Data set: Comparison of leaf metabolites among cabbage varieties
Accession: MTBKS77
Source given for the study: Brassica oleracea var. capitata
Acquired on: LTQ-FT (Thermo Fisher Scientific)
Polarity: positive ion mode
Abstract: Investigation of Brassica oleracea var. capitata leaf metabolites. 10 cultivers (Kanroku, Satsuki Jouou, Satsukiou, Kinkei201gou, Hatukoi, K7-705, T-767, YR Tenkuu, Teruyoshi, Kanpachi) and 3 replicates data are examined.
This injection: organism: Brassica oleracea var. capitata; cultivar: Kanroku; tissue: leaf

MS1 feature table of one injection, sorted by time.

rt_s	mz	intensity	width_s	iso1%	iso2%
6	236.184	4.0e4	8	-	-
8	309.005	2.8e4	11	-	-
10	541.281	2.0e4	9	-	-
10	1220.566	7.4e3	13	-	-
10	1122.549	7.3e3	9	-	-
10	235.186	7.1e3	11	-	-
11	265.949	4.7e3	13	-	-
19	380.032	1.6e4	14	-	-
19	310.994	1.2e4	17	-	-
19	1217.465	9.5e3	10	-	-
19	1123.055	5.5e3	8	-	-
19	1280.556	5.1e3	12	-	-
19	378.016	4.9e3	7	-	-
22	1080.887	1.2e4	24	-	-
22	378.030	1.1e4	14	-	-
24	818.367	9.2e3	22	-	-
27	235.183	2.8e4	16	-	-
27	810.838	2.3e4	11	-	-
27	311.999	1.4e4	12	-	-
27	1218.476	4.5e3	20	-	-
30	269.948	1.7e4	19	-	-
30	1101.738	1.6e4	9	-	-
30	811.878	1.3e4	24	-	-
30	812.402	7.5e3	15	-	-
30	810.331	7.2e3	19	-	-
31	267.951	4.6e4	25	-	-
33	541.282	1.4e4	11	-	-
33	1102.622	1.3e4	22	-	-
33	381.036	6.4e3	17	-	-
33	812.921	5.8e3	9	-	-
33	308.033	4.8e3	11	-	-
36	1116.561	5.7e3	14	-	-
36	1107.711	4.5e3	16	-	-
44	1141.662	6.8e3	26	-	-
44	235.185	4.6e3	27	-	-
50	309.001	1.4e4	10	-	-
50	269.948	1.3e4	13	-	-
50	310.007	5.8e3	22	-	-
50	810.290	5.2e3	20	-	-
50	822.412	5.2e3	13	-	-
50	1254.543	5.0e3	13	-	-
60	312.998	3.2e4	11	-	-
60	834.911	3.0e4	9	-	-
60	307.989	2.2e4	6	-	-
60	570.325	2.0e4	11	-	-
60	609.229	1.9e4	6	-	-
60	811.902	1.9e4	8	-	-
60	1362.771	1.8e4	12	-	-
60	269.948	1.8e4	8	-	-
60	657.266	1.7e4	9	-	-
60	811.875	1.3e4	8	-	-
60	309.986	1.2e4	11	-	-
60	811.941	1.1e4	11	-	-
60	1121.735	7.5e3	11	-	-
60	829.892	7.3e3	7	-	-
60	1115.021	6.1e3	5	-	-
60	1125.654	5.8e3	22	-	-
60	1233.554	5.8e3	22	-	-
60	625.254	5.4e3	12	-	-
60	1102.560	5.2e3	20	-	-
60	1114.985	5.0e3	22	-	-
61	810.843	1.1e4	18	152	-
61	1102.617	9.5e3	6	-	-
61	1080.222	8.7e3	20	99	-
61	310.994	6.6e3	10	-	-
61	265.949	4.8e3	17	-	-
70	810.339	4.7e4	8	-	-
70	312.998	4.2e4	8	-	-
70	834.411	2.9e4	8	41	-
70	307.989	2.2e4	8	-	-
70	311.999	2.1e4	8	-	-
70	309.986	1.4e4	9	-	-
70	308.009	1.0e4	8	-	-
70	267.954	7.9e3	14	-	-
70	312.003	7.0e3	9	-	-
70	1220.567	5.9e3	16	-	-
70	1125.730	5.3e3	14	-	-
70	376.047	5.3e3	18	-	-
70	1217.609	5.1e3	12	-	-
70	1124.536	4.8e3	20	-	-
70	822.412	4.6e3	21	-	-
72	1141.660	7.3e3	26	-	-
77	640.288	6.7e3	14	-	-
77	1115.024	6.6e3	14	-	-
77	1218.469	5.8e3	20	-	-
79	810.940	4.7e4	6	-	-
79	810.339	3.7e4	6	116	-
79	380.033	3.2e4	21	-	-
79	812.422	2.6e4	8	-	-
79	810.957	2.3e4	6	-	-
79	1101.630	2.3e4	29	-	-
79	1123.721	2.1e4	56	-	-
79	377.042	2.1e4	14	23	62
79	541.283	1.5e4	9	-	-
79	1120.731	1.4e4	16	-	-
79	313.992	1.3e4	12	-	-
79	309.986	1.3e4	6	-	-
79	378.041	1.3e4	8	-	-
79	811.459	1.1e4	6	-	-
79	810.476	8.3e3	11	81	-
79	311.004	8.2e3	9	-	-
79	1101.555	7.9e3	15	-	-
79	829.392	7.6e3	18	-	-
79	613.276	7.0e3	21	-	-
79	1123.531	6.6e3	17	-	-
79	609.216	6.1e3	8	-	-
79	818.378	5.7e3	11	-	-
80	810.286	5.1e3	11	-	-
86	611.262	8.5e3	14	-	-
86	1217.519	7.4e3	52	-	-
88	1495.746	9.6e3	24	-	-
88	1103.568	5.0e3	11	-	-
89	311.988	1.6e4	11	-	-
89	818.397	1.2e4	14	65	-
89	310.998	1.1e4	32	-	-
89	1123.051	1.0e4	9	-	-
89	642.275	9.0e3	28	-	-
89	818.369	8.5e3	11	-	-
89	378.025	7.2e3	15	-	-
89	378.029	6.5e3	14	-	-
92	1125.545	6.0e3	55	87	-
96	312.000	7.8e3	23	-	-
102	235.179	4.8e4	7	12	-
102	819.919	1.1e4	20	-	-
102	309.985	7.0e3	16	-	-
102	266.957	6.0e3	18	-	-
102	834.363	4.6e3	14	-	-
103	811.375	4.4e4	14	-	-
103	311.992	2.2e4	17	-	-
103	611.300	9.4e3	12	-	-
103	265.948	7.4e3	11	-	-
103	311.005	5.5e3	17	-	-
103	312.991	5.2e3	11	-	-
103	611.311	5.1e3	13	-	-
103	819.397	4.5e3	22	-	-
105	223.535	6.0e3	11	-	-
107	1080.558	1.2e4	14	138	-
107	1218.519	8.6e3	12	-	-
107	307.986	6.7e3	14	-	-
107	1217.607	6.6e3	19	-	-
107	282.003	5.6e3	9	-	-
107	378.028	5.5e3	9	-	-
107	1114.977	4.9e3	14	-	-
108	1114.557	4.4e4	7	99	-
108	1360.764	4.4e4	12	185	-
108	380.032	4.1e4	14	-	-
108	641.271	3.8e4	12	21	-
108	834.410	3.5e4	9	67	-
108	1101.633	3.1e4	14	53	-
108	1104.710	2.1e4	14	-	-
108	811.901	2.0e4	14	60	-
108	626.279	2.0e4	12	-	-
108	811.877	1.8e4	14	-	-
108	534.937	1.8e4	14	-	-
108	579.271	1.7e4	11	-	-
108	309.986	1.7e4	7	-	-
108	269.948	1.6e4	12	-	-
108	608.274	1.5e4	12	-	-
108	1101.772	1.3e4	22	77	-
108	1361.213	1.3e4	9	-	-
108	308.978	9.5e3	7	-	-
108	1102.560	7.9e3	14	-	-
108	1233.550	7.6e3	13	-	-
108	1115.024	6.6e3	21	125	-
108	223.529	6.2e3	16	-	-
108	818.939	4.9e3	30	-	-
114	844.460	4.9e3	16	-	-
118	1220.567	4.7e3	7	-	-
119	235.183	4.6e4	7	-	-
119	380.032	3.2e4	7	-	-
119	641.272	3.0e4	7	-	-
119	834.410	2.7e4	7	57	-
119	307.989	2.2e4	5	-	-
119	269.948	1.8e4	7	-	-
119	579.271	1.6e4	16	-	-
119	309.986	1.6e4	9	-	-
119	534.938	1.4e4	11	-	-
119	610.240	1.2e4	9	-	-
119	1120.731	1.1e4	13	-	-
119	1361.715	9.5e3	22	-	-
119	308.978	8.9e3	9	-	-
119	829.391	8.7e3	20	-	-
119	235.185	8.5e3	27	-	-
119	1080.221	8.4e3	10	154	-
119	267.953	8.0e3	14	-	-
119	609.220	7.8e3	11	-	-
119	1123.055	6.5e3	13	-	-
119	1369.263	6.4e3	11	-	-
119	1218.478	4.7e3	24	-	-
119	1280.560	4.5e3	18	-	-
121	311.002	1.9e4	9	-	-
140	818.914	4.9e4	8	51	-
140	235.176	4.3e4	10	-	-
140	540.612	4.3e4	8	75	-
140	1115.054	3.9e4	8	-	-
140	1360.762	3.1e4	8	186	-
140	812.421	2.8e4	8	-	-
140	834.408	2.7e4	8	34	-
140	810.455	2.3e4	8	-	-
140	811.440	2.3e4	8	-	-
140	1495.750	2.2e4	10	-	-
140	626.279	2.1e4	8	-	-
140	267.949	2.0e4	10	-	-
140	818.396	2.0e4	10	-	-
140	313.991	1.7e4	11	-	-
140	1362.761	1.7e4	8	-	-
140	269.948	1.7e4	8	-	-
140	579.270	1.6e4	8	-	-
140	223.531	1.4e4	16	-	-
140	265.949	1.3e4	10	-	-
140	1220.564	1.3e4	8	-	-
140	378.025	1.2e4	8	-	-
140	607.244	9.5e3	11	-	-
140	1114.991	9.3e3	15	-	-
140	818.896	8.4e3	8	-	-
140	818.863	8.1e3	8	-	-
140	378.046	7.9e3	8	-	-
140	642.275	7.0e3	13	-	-
140	1218.467	6.2e3	10	-	-
140	608.618	6.1e3	19	-	-
140	1280.554	5.3e3	10	-	-
140	811.961	5.0e3	22	-	-
143	265.955	1.5e4	13	-	-
147	1361.766	4.3e4	11	-	-
147	810.436	4.0e4	18	34	-
147	1115.556	2.1e4	11	-	-
147	810.340	2.1e4	18	-	-
147	657.266	1.4e4	10	-	-
147	1080.556	8.9e3	13	155	-
147	811.942	6.8e3	17	-	-
147	818.367	6.7e3	8	-	-
147	236.180	6.0e3	8	-	-
147	1127.697	5.6e3	11	-	-
148	625.276	4.6e4	10	28	-
148	540.612	4.2e4	8	56	-
148	818.898	1.9e4	10	-	-
148	834.911	1.5e4	8	-	-
148	570.827	1.4e4	15	-	-
148	1102.618	1.2e4	6	-	-
148	570.325	1.1e4	14	-	-
148	313.991	9.2e3	13	-	-
148	265.951	8.9e3	13	-	-
148	611.263	8.8e3	8	-	-
148	611.300	7.8e3	10	-	-
148	829.391	7.4e3	15	-	-
148	378.027	6.0e3	16	-	-
148	611.311	5.7e3	11	-	-
148	267.946	5.3e3	10	-	-
148	613.276	4.8e3	28	-	-
148	821.362	4.8e3	13	-	-
153	1123.719	2.2e4	125	-	-
158	313.992	6.8e3	10	-	-
158	829.892	5.7e3	13	-	-
158	1217.517	4.8e3	35	88	-
168	313.991	5.1e3	7	-	-
171	311.992	1.5e4	13	-	-
171	1102.617	1.1e4	25	-	-
171	819.919	8.3e3	11	-	-
171	1081.222	8.2e3	30	-	-
171	265.949	6.9e3	8	-	-
173	269.948	1.0e4	27	-	-
173	1116.057	9.8e3	21	-	-
173	307.989	9.2e3	15	-	-
173	265.952	7.9e3	22	-	-
173	822.411	7.6e3	32	-	-
173	1419.196	6.0e3	14	-	-
173	223.533	5.7e3	42	-	-
173	810.827	5.6e3	9	-	-
173	1115.023	5.5e3	16	-	-
173	1220.566	5.5e3	22	-	-
174	236.186	6.5e3	19	-	-
179	611.277	6.3e3	19	-	-
180	307.989	9.4e3	9	-	-
185	609.230	9.3e3	27	-	-
187	235.176	3.4e4	26	-	-
187	1360.762	2.6e4	27	201	-
187	641.271	2.5e4	7	35	-
187	1114.554	2.4e4	30	97	-
187	834.409	2.2e4	7	96	-
187	570.326	1.9e4	11	71	-
187	1104.708	1.6e4	17	-	-
187	818.397	1.6e4	11	75	-
187	657.266	1.3e4	14	-	-
187	236.182	1.3e4	24	-	-
187	829.389	1.2e4	7	-	-
187	608.274	1.2e4	9	-	-
187	309.986	1.2e4	14	-	-
187	818.371	1.1e4	7	88	-
187	267.949	1.0e4	11	-	-
187	1080.218	1.0e4	11	-	-
187	1103.636	9.3e3	9	-	-
187	267.946	9.0e3	7	-	-
187	810.980	7.8e3	13	-	-
187	1080.888	7.2e3	17	-	-
187	1101.557	6.9e3	48	-	-
187	1102.774	6.2e3	18	-	-
187	1123.050	5.0e3	25	-	-
193	265.954	4.2e4	13	-	-
193	308.977	6.2e3	19	-	-
193	1217.474	5.1e3	5	-	-
202	376.038	4.8e4	10	-	-
211	540.612	2.4e4	7	-	-
211	810.340	2.0e4	7	88	-
211	810.455	1.9e4	7	-	-
211	312.998	1.7e4	15	-	-
211	1101.633	1.5e4	18	61	-
211	811.440	1.4e4	9	-	-
211	269.948	8.1e3	20	-	-
211	609.227	7.8e3	12	-	-
211	811.941	6.5e3	5	-	-
211	829.391	4.7e3	15	-	-
226	609.269	4.7e4	38	-	-
226	540.612	2.6e4	8	72	-
226	311.992	1.5e4	15	-	-
226	1080.885	1.3e4	15	-	-
226	307.989	1.2e4	5	-	-
226	1101.616	1.2e4	36	-	-
231	311.002	2.8e4	14	-	-
236	540.612	2.9e4	7	-	-
236	307.989	1.1e4	5	-	-
236	265.951	8.5e3	8	-	-
239	1114.557	4.9e4	8	115	-
239	380.033	4.7e4	8	24	-
239	641.272	4.2e4	9	-	-
239	834.411	4.1e4	10	91	-
239	308.006	3.9e4	6	-	-
239	269.948	3.1e4	8	-	-
239	1219.565	2.9e4	11	23	-
239	313.992	2.6e4	8	-	-
239	379.039	2.4e4	9	-	-
239	579.271	2.3e4	10	-	-
239	570.327	2.1e4	8	-	-
239	657.266	1.8e4	8	-	-
239	829.392	1.5e4	10	68	-
239	608.275	1.5e4	8	-	-
239	308.009	1.5e4	11	-	-
239	1217.520	1.3e4	10	-	-
239	1495.758	1.2e4	9	-	-
239	1080.224	1.1e4	13	164	-
239	1123.533	1.1e4	11	-	-
239	818.873	8.8e3	21	-	-
239	378.030	8.1e3	13	-	-
239	1126.047	8.0e3	22	72	-
239	1123.056	7.7e3	13	-	-
239	1114.980	6.0e3	8	-	-
239	1217.451	5.7e3	11	-	-
251	309.986	4.5e3	16	-	-
252	811.401	4.7e4	13	-	-
252	540.612	4.5e4	13	-	-
252	811.376	4.0e4	16	-	-
252	312.998	2.4e4	16	-	-
252	811.440	1.6e4	13	-	-
252	810.843	1.4e4	13	-	-
252	818.398	1.2e4	18	109	-
252	308.997	1.1e4	8	-	-
252	541.281	1.1e4	15	-	-
252	818.370	1.0e4	13	-	-
252	811.458	9.9e3	8	-	-
252	611.264	9.7e3	10	-	-
252	1233.552	7.5e3	26	-	-
252	1217.469	6.1e3	24	-	-
252	1103.642	5.3e3	14	-	-
252	1123.795	4.7e3	34	-	-
258	810.436	4.8e4	16	78	-
258	540.947	4.4e4	8	-	-
258	810.340	2.8e4	13	80	-
258	812.423	2.1e4	16	-	-
258	380.032	2.0e4	18	-	-
258	269.948	1.5e4	18	-	-
258	1120.730	1.4e4	14	-	-
258	307.989	1.4e4	18	-	-
258	313.992	1.3e4	18	-	-
258	309.986	1.0e4	8	-	-
258	609.229	9.0e3	13	-	-
258	812.404	7.9e3	6	-	-
258	267.953	7.4e3	14	-	-
258	265.949	6.4e3	22	-	-
262	1080.223	8.1e3	13	-	-
262	311.999	7.2e3	10	-	-
262	269.948	6.6e3	13	-	-
275	540.945	2.7e4	5	-	-
275	235.176	2.2e4	23	-	-
275	818.398	1.4e4	9	-	-
275	1080.222	4.9e3	18	190	-
275	609.200	4.7e3	9	-	-
275	1218.474	4.6e3	33	-	-
277	235.183	4.5e4	11	-	-
277	309.992	4.3e4	9	19	43
277	1360.768	3.8e4	7	178	-
277	380.033	3.3e4	5	-	-
277	641.272	3.1e4	7	35	-
277	1114.558	2.9e4	7	160	-
277	570.326	2.3e4	9	-	-
277	834.411	2.3e4	7	94	-
277	311.998	2.3e4	5	-	-
277	269.948	1.9e4	10	-	-
277	579.272	1.8e4	11	-	-
277	309.986	1.6e4	7	-	-
277	657.268	1.5e4	13	-	-
277	829.394	1.4e4	13	61	-
